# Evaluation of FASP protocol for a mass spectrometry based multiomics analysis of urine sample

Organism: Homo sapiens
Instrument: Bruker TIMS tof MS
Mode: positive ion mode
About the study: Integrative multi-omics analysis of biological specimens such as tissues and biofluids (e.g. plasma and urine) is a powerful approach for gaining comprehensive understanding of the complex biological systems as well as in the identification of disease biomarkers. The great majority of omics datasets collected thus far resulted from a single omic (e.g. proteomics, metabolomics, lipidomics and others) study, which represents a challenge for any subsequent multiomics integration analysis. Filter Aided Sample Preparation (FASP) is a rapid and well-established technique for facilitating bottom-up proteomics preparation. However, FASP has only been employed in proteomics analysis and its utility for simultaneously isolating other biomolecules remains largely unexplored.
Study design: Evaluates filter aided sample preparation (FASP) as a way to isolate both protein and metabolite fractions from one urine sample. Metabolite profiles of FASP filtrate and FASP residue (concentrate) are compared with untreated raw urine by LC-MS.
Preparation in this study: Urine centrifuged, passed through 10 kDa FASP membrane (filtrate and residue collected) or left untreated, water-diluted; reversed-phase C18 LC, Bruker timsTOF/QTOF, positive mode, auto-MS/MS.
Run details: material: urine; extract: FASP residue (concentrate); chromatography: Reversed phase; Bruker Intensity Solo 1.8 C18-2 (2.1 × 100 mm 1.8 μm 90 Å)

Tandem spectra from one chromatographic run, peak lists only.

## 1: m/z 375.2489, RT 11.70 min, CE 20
strong (>30%): 375.2473 356.2649 69.0703
medium (5-30%): 208.0384 79.0536 338.2739 135.9808 208.1023 163.0700
weak (<5%): 218.8159

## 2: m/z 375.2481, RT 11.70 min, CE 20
strong (>30%): 375.2487
medium (5-30%): 83.0868 148.0018 55.0552 318.1653 339.2579 136.0484 61.0384 110.1339 238.0416

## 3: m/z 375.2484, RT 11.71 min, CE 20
strong (>30%): 375.2508
medium (5-30%): 43.0549 55.0533 57.0700 152.0732 181.0992 197.0924 126.0203 357.2026 357.2448

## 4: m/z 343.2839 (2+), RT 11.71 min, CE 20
strong (>30%): 264.2662 184.0711 95.0936 57.0338 110.0561 56.9644 345.1012 119.0853 126.1388 265.2684

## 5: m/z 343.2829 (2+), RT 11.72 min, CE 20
strong (>30%): 67.0533 264.2657 71.0845 184.0735 345.2060 60.0817 44.0493 131.0845 283.2784 43.0567

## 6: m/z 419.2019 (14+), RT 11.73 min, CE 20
strong (>30%): 217.0311 199.0193 150.1281 383.1299 421.2097 233.0097 304.5489 176.1507 43.0537 184.0706

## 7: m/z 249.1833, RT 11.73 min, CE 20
strong (>30%): 165.0549 215.1785 136.0506 153.0518 45.0325 189.1619 121.1299 156.9595 203.1797 233.1541

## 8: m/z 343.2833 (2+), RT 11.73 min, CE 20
strong (>30%): 282.2770 184.0717 41.0388 43.0539 135.1185 264.2658 191.1429 53.0377 191.0032 67.0531

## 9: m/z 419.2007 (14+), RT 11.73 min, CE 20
strong (>30%): 81.0697 53.0014 125.0902 419.2008 133.1006 95.0899 333.2422 142.9972 421.3431 402.2325

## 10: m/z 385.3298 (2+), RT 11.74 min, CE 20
strong (>30%): 86.0949 175.1073 124.9985 275.1607 153.1264 81.0333 184.0711 83.0492 349.1742 369.2407

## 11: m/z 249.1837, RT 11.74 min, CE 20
strong (>30%): 135.0768 189.1618 105.0731 106.0651 81.0721 178.0770 161.1358
medium (5-30%): 226.8253

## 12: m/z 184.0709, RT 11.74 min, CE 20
strong (>30%): 115.3316 120.2613 122.3455 124.4406 137.8050

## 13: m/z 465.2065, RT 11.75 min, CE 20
strong (>30%): 289.1776 288.2508 255.2112 83.0866 228.2026 173.1326 446.2946 217.0964 135.1166 181.9593

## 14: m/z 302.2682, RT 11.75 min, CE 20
strong (>30%): 302.2690 42.0423 41.0380 70.0642 256.2644
medium (5-30%): 267.2668 67.0539 205.1559 57.0733 186.1391

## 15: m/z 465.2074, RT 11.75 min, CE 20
strong (>30%): 289.1782 270.2428
medium (5-30%): 288.2505 57.0378 290.1903 403.2549 179.9822 227.1994 148.1185 293.1534

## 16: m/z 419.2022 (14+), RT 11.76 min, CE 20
strong (>30%): 218.0356 199.0224 43.0546 455.6406 155.0218 161.1322 200.0261 246.0907 91.0544 339.0112

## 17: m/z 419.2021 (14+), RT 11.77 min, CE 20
strong (>30%): 419.2014 61.0395 217.0355 88.0395 43.0556 41.0388 128.0682 478.3287 69.0695 122.1058

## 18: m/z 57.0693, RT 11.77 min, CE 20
strong (>30%): 55.9345

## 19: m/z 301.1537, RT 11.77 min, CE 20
strong (>30%): 43.0542 124.0620 60.0794 85.0278 45.0335 180.0630 183.0844 87.0804 163.0748 229.0302

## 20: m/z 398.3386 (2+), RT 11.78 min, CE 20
strong (>30%): 45.0330 69.0698 203.1796 43.0544 57.0697 147.1163 55.0530 81.0694 53.0031 67.0541

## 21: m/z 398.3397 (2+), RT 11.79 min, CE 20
strong (>30%): 69.0687 184.0722 45.0334 119.0837 41.0381 105.0683
medium (5-30%): 149.1310 57.0688 654.5107 67.0547

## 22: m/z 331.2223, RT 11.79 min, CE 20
strong (>30%): 331.2215 43.0525 61.0406 71.0492 262.1057
medium (5-30%): 133.0949 263.0382

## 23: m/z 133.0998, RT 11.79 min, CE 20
strong (>30%): 56.8186

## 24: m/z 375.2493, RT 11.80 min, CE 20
strong (>30%): 375.2476
medium (5-30%): 148.0051 57.0687 123.0786 239.1387 41.0430 44.0505 136.0759 314.1466 356.2611

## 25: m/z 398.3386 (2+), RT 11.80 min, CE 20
strong (>30%): 71.0862 55.0550 57.0706 69.0710 147.1147 119.0837 184.0726 43.0531 41.0413 123.1175

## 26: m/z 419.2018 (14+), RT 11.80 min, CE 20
strong (>30%): 217.0312 419.1979 199.0227 82.0715 203.1771 57.0701 69.0692 421.2585 296.0996 151.0832

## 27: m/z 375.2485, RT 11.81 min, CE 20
strong (>30%): 375.2481 70.0647
medium (5-30%): 173.1268 45.0326 106.0843 43.0539 122.0692 199.1514 279.2064 298.3076

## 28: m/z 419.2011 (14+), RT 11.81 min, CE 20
strong (>30%): 217.0298 199.0185 419.2003 105.0694
medium (5-30%): 45.0334 222.0170 203.1804 288.1483 146.0791 176.9941

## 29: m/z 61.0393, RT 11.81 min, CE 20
strong (>30%): 61.0076

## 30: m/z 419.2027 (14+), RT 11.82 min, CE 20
strong (>30%): 217.0304 57.0691 215.0316 43.0178 243.1318 120.0889 421.1748 359.2136 409.8240 230.6232
